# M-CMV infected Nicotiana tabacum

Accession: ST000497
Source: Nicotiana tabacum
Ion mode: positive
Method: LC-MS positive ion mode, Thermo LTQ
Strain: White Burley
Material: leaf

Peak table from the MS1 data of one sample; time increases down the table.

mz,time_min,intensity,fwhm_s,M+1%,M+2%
882.0,5.92,3.4e4,8,-,-
160.2,5.92,2.0e4,9,-,-
303.5,5.92,2.0e4,12,-,-
598.8,5.92,2.9e4,4,-,-
295.9,5.92,2.4e4,8,-,-
806.3,5.93,9.0e4,2,-,-
653.5,5.93,5.2e4,2,45,-
567.7,5.93,4.0e4,3,-,-
295.4,5.93,3.1e4,12,-,-
906.3,5.95,4.9e4,7,-,-
853.7,5.95,3.0e4,6,-,-
645.7,5.95,2.2e4,4,54,-
875.8,5.95,2.1e4,9,-,-
455.6,5.95,4.6e4,2,-,-
975.7,5.95,4.5e4,3,53,-
311.3,5.95,3.0e4,2,-,-
792.0,5.95,3.0e4,1,-,-
969.9,5.95,1.7e4,4,-,-
808.8,5.96,7.9e4,3,-,-
680.1,5.96,7.9e4,3,49,-
377.2,5.96,7.0e4,2,-,-
815.8,5.96,6.8e4,2,56,-
809.9,5.96,6.7e4,3,-,-
789.8,5.96,6.5e4,3,49,-
881.5,5.96,5.2e4,4,-,-
122.8,5.96,4.4e4,2,-,-
905.7,5.96,4.4e4,4,-,-
807.1,5.96,4.3e4,5,-,-
902.3,5.96,4.2e4,5,-,-
683.8,5.96,3.7e4,4,-,-
851.9,5.96,3.7e4,13,-,-
450.3,5.96,3.0e4,2,-,-
705.0,5.96,2.6e4,4,-,-
623.6,5.96,2.4e4,3,51,-
685.8,5.96,2.4e4,5,-,-
901.6,5.96,2.0e4,3,-,-
970.9,5.96,1.9e4,4,-,-
374.3,5.96,1.9e4,2,-,-
437.4,5.96,1.8e4,5,-,-
913.9,5.96,1.7e4,3,-,-
638.5,5.96,1.6e4,3,-,-
787.9,5.97,8.6e4,3,58,-
664.5,5.97,7.7e4,2,46,-
663.6,5.97,7.2e4,4,-,-
808.0,5.97,6.4e4,4,-,-
90.9,5.97,4.7e4,15,-,-
682.7,5.97,4.2e4,4,-,-
903.7,5.97,3.9e4,8,-,-
567.4,5.97,2.9e4,1,-,-
831.8,5.97,2.8e4,4,-,-
832.8,5.97,2.5e4,4,-,-
900.5,5.97,2.2e4,3,-,-
341.4,5.97,2.2e4,2,-,-
579.5,5.97,2.0e4,3,-,-
369.4,5.97,1.9e4,3,-,-
660.4,5.97,1.8e4,4,-,-
975.2,5.97,1.7e4,3,-,-
834.8,5.97,1.7e4,4,-,-
864.7,5.97,1.6e4,3,-,-
947.6,5.97,1.6e4,6,-,-
876.7,5.98,7.6e4,6,-,-
865.8,5.98,4.0e4,1,-,-
961.8,5.98,3.6e4,2,70,-
689.6,5.98,2.2e4,5,-,-
667.7,5.98,1.9e4,6,-,-
846.7,5.98,1.9e4,6,-,-
118.2,5.98,1.8e4,7,-,-
931.2,5.98,1.7e4,3,-,-
934.5,5.98,5.3e4,3,-,-
965.5,5.98,1.7e4,11,69,-
536.0,5.99,2.1e4,3,-,-
803.5,6.00,4.2e4,2,63,-
610.4,6.00,2.9e4,5,-,-
332.4,6.00,2.5e4,3,-,-
90.1,6.00,1.9e4,22,-,-
684.7,6.00,1.7e4,8,-,-
407.8,6.00,4.8e4,3,-,-
933.9,6.00,3.8e4,6,-,-
781.9,6.00,3.5e4,5,-,-
122.2,6.00,2.5e4,9,-,-
866.7,6.00,2.2e4,3,-,-
931.6,6.00,1.9e4,3,-,-
647.8,6.00,1.9e4,3,-,-
836.7,6.00,1.7e4,2,-,-
613.5,6.00,1.7e4,7,-,-
770.5,6.01,6.9e4,4,-,-
782.9,6.01,6.3e4,2,-,-
771.4,6.01,5.8e4,2,-,-
642.5,6.01,2.5e4,2,-,-
690.8,6.01,2.5e4,3,67,-
935.7,6.01,2.3e4,6,-,-
948.1,6.01,1.9e4,6,-,-
371.5,6.01,1.9e4,1,-,-
755.0,6.01,1.8e4,2,-,-
956.1,6.01,1.8e4,6,57,-
449.1,6.02,7.1e4,3,31,-
751.5,6.02,3.3e4,4,68,-
454.9,6.02,2.2e4,3,-,-
463.4,6.02,1.9e4,2,-,-
868.8,6.02,1.6e4,4,-,-
660.1,6.03,4.6e4,2,-,-
953.8,6.03,4.6e4,4,41,-
912.7,6.03,2.3e4,5,-,-
387.5,6.03,2.2e4,2,-,-
818.8,6.03,2.2e4,3,-,-
591.6,6.03,2.0e4,2,-,-
943.7,6.03,1.9e4,5,-,-
930.1,6.03,1.8e4,3,-,-
95.6,6.03,7.8e4,8,-,-
731.9,6.03,6.1e4,3,-,-
879.8,6.03,5.7e4,7,-,-
705.9,6.03,4.9e4,4,62,-
341.6,6.03,4.0e4,2,-,-
659.5,6.03,3.3e4,3,-,-
658.8,6.03,2.9e4,4,-,-
730.1,6.03,1.8e4,5,-,-
769.5,6.04,2.1e4,5,-,-
763.7,6.04,1.9e4,1,-,-
661.6,6.04,1.6e4,7,-,-
795.8,6.05,3.2e4,3,-,-
443.5,6.05,2.2e4,3,-,-
271.3,6.05,2.0e4,3,-,-
511.4,6.05,2.0e4,2,-,-
929.3,6.05,1.8e4,14,-,-
444.4,6.05,1.6e4,2,-,-
303.3,6.05,3.1e4,3,-,-
836.8,6.05,2.6e4,3,-,-
784.6,6.05,2.1e4,3,-,-
765.9,6.05,2.1e4,6,-,-
835.7,6.05,1.9e4,3,-,-
216.3,6.05,1.8e4,3,-,-
768.5,6.05,1.7e4,5,-,-
699.8,6.06,7.1e4,4,-,-
86.3,6.06,6.7e4,2,-,-
907.0,6.06,5.1e4,5,-,-
200.9,6.06,3.4e4,19,-,-
658.1,6.06,2.5e4,3,-,-
882.4,6.06,2.2e4,3,-,-
84.0,6.06,1.9e4,4,-,-
105.1,6.06,1.8e4,3,-,-
781.5,6.06,1.8e4,3,-,-
684.3,6.06,1.8e4,3,-,-
640.7,6.06,1.7e4,4,-,-
924.3,6.06,1.7e4,4,-,-
932.8,6.06,1.7e4,2,-,-
160.9,6.07,8.1e4,35,7,-
876.8,6.07,6.7e4,3,76,-
180.9,6.07,6.6e4,6,-,-
903.0,6.07,4.3e4,3,-,-
849.9,6.07,3.6e4,3,80,-
852.0,6.07,3.6e4,4,-,-
905.0,6.07,3.1e4,9,-,-
358.5,6.07,2.5e4,2,-,-
792.7,6.07,2.1e4,3,-,-
872.7,6.07,2.0e4,2,-,-
666.1,6.07,1.8e4,4,-,-
462.3,6.07,1.8e4,4,-,-
116.0,6.07,1.7e4,3,-,-
830.6,6.07,1.7e4,5,-,-
336.4,6.08,8.0e4,2,-,-
951.8,6.08,5.6e4,3,67,-
337.4,6.08,4.0e4,2,-,-
353.3,6.08,3.5e4,2,-,-
586.4,6.08,3.0e4,2,-,-
783.7,6.08,3.0e4,3,-,-
998.1,6.08,2.1e4,3,-,-
192.7,6.08,2.0e4,4,-,-
849.0,6.08,2.0e4,3,-,-
980.2,6.08,1.7e4,3,-,-
593.6,6.08,9.0e4,2,41,14
164.2,6.08,2.4e4,4,-,-
836.3,6.08,2.1e4,3,50,-
985.4,6.08,1.8e4,3,-,-
992.5,6.09,2.0e4,3,-,-
717.4,6.09,1.6e4,3,-,-
796.5,6.10,4.7e4,9,-,-
815.7,6.10,3.9e4,4,-,-
556.7,6.10,3.9e4,2,-,-
689.5,6.10,3.6e4,7,-,-
440.4,6.10,3.4e4,3,-,-
433.3,6.10,2.0e4,4,-,-
904.0,6.10,8.8e4,4,-,-
815.2,6.10,8.7e4,3,-,-
862.8,6.10,6.4e4,3,39,-
905.5,6.10,5.7e4,6,-,-
426.4,6.10,3.6e4,3,-,-
854.9,6.10,2.8e4,4,67,-
987.5,6.10,2.7e4,6,-,-
692.5,6.10,2.0e4,2,-,-
865.8,6.10,1.8e4,15,-,-
857.2,6.10,1.8e4,5,-,-
780.4,6.10,1.7e4,4,-,-
844.6,6.10,1.7e4,7,-,-
621.0,6.11,8.1e4,3,-,-
408.2,6.11,5.6e4,4,-,-
858.5,6.11,5.1e4,2,24,-
873.7,6.11,3.7e4,3,-,-
459.4,6.11,3.6e4,3,20,-
946.2,6.11,2.3e4,5,-,-
893.2,6.11,1.9e4,5,-,-
